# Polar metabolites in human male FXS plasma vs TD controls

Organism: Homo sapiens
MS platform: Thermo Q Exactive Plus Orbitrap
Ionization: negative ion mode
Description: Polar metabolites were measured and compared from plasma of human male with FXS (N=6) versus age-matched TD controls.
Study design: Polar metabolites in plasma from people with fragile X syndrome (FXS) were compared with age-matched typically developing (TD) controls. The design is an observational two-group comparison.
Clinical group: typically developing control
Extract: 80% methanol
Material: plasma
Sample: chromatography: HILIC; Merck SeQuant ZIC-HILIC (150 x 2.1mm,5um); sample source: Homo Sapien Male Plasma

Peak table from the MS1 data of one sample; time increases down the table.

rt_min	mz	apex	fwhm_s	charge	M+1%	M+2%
10.55	149.035	1.0e5	10	-	-	-
10.55	155.035	1.0e5	12	-	-	-
10.55	115.014	1.0e5	6	-	-	-
10.55	230.104	1.0e5	12	-	-	-
10.55	147.055	9.6e4	13	-	-	-
10.55	215.093	9.6e4	7	-	-	-
10.55	137.046	9.1e4	9	-	-	-
10.55	135.019	8.9e4	14	-	-	-
10.55	84.019	8.9e4	6	-	-	-
10.55	224.094	8.6e4	11	-	-	-
10.55	203.056	8.6e4	20	-	-	-
10.55	212.057	8.3e4	7	-	-	-
10.55	123.030	8.3e4	7	-	-	-
10.55	246.099	8.2e4	4	-	-	-
10.55	188.093	8.1e4	12	-	-	-
10.55	218.068	8.0e4	10	-	-	-
10.55	192.077	7.8e4	9	-	-	-
10.55	257.115	7.6e4	6	-	-	-
10.55	172.070	7.5e4	7	-	-	-
10.55	97.003	7.4e4	7	-	-	-
10.55	155.045	7.2e4	13	-	-	-
10.55	162.030	7.1e4	10	-	-	-
10.55	108.032	7.1e4	9	-	-	-
10.56	262.068	7.5e4	12	-	-	-
10.58	256.991	2.5e5	26	-	-	-
10.58	146.054	1.2e5	10	-	-	-
10.58	172.950	1.2e5	22	-	-	-
10.58	191.093	1.1e5	10	-	-	-
10.58	76.003	1.0e5	6	-	-	-
10.58	72.992	8.7e4	43	-	-	-
10.58	136.014	8.1e4	6	-	-	-
10.58	228.915	7.7e4	20	-	-	-
10.58	104.024	7.3e4	9	-	-	-
10.58	201.135	6.5e4	14	-	-	-
10.58	79.029	6.5e4	7	-	-	-
10.60	131.035	5.7e5	6	-	-	-
10.60	78.958	4.0e5	45	-	-	-
10.60	205.035	2.0e5	29	-	-	-
10.60	74.992	2.0e5	45	-	-	-
10.60	96.055	1.1e5	16	-	-	-
10.60	236.023	1.1e5	11	-	-	-
10.60	273.073	9.3e4	12	1	6	-
10.62	139.006	2.1e5	12	-	-	-
10.65	172.951	1.0e5	13	-	-	-
10.70	411.090	1.3e5	62	-	-	-
10.70	366.927	8.3e4	11	-	-	-
10.70	366.053	6.7e4	68	-	-	-
10.70	288.950	3.2e5	13	-	-	-
10.72	135.029	1.8e5	6	-	-	-
10.72	418.908	1.1e5	7	1	20	-
10.72	287.953	9.1e4	10	-	-	-
10.72	210.972	6.7e4	7	-	-	-
10.72	340.931	2.2e5	8	1	14	8
10.74	484.880	4.7e5	6	1	24	16
10.74	165.040	2.9e5	26	-	-	-
10.74	562.858	1.3e5	7	1	32	23
10.74	262.953	1.2e5	6	-	-	-
10.74	142.980	1.1e5	6	-	-	-
10.74	499.150	8.6e4	26	1	31	-
10.74	474.843	8.0e4	4	-	-	-
10.74	466.869	6.5e4	29	1	25	19
10.75	325.184	6.9e5	85	1	21	5
10.75	234.913	3.0e5	6	-	-	-
10.75	252.924	1.8e5	6	-	-	-
10.75	312.892	1.3e5	5	-	-	-
10.75	485.134	1.0e5	20	-	-	-
10.77	351.057	5.9e5	7	1	15	3
10.77	174.946	4.5e5	9	-	-	-
10.77	137.939	4.0e5	7	-	-	-
10.77	312.172	1.4e5	20	-	-	-
10.77	259.013	1.1e5	10	-	-	-
10.77	248.080	8.2e4	10	-	-	-
10.77	103.998	7.3e4	32	-	-	-
10.77	298.156	7.1e4	22	-	-	-
10.77	274.897	7.0e4	19	-	-	-
10.77	313.004	6.6e4	25	-	-	-
10.77	348.903	7.3e5	6	1	18	13
10.77	426.880	1.6e5	7	1	25	19
10.79	330.892	4.0e5	11	1	16	13
10.79	112.984	3.5e5	65	-	-	-
10.79	79.956	3.2e5	6	-	-	-
10.79	106.980	2.1e5	123	-	-	-
10.79	271.925	9.5e4	13	-	-	-
10.79	408.870	8.9e4	13	1	31	32
10.79	118.997	7.5e4	6	-	-	-
10.80	260.873	7.6e4	7	-	-	-
10.82	253.914	5.0e5	10	1	19	11
10.82	118.941	3.2e5	17	-	-	-
10.82	272.922	9.4e4	13	-	-	-
10.82	218.944	7.3e4	6	-	-	-
10.82	238.891	7.7e4	15	-	-	-
10.84	176.933	7.5e5	9	-	-	-
10.84	75.007	5.4e5	17	-	-	-
10.84	254.911	5.0e5	10	-	-	-
10.84	254.982	2.1e5	12	-	-	-
10.84	176.916	1.9e5	9	-	-	-
10.84	199.073	1.6e5	6	-	-	-
10.84	148.062	1.6e5	7	-	-	-
10.84	178.061	1.5e5	10	-	-	-
10.84	314.863	1.5e5	8	-	-	-
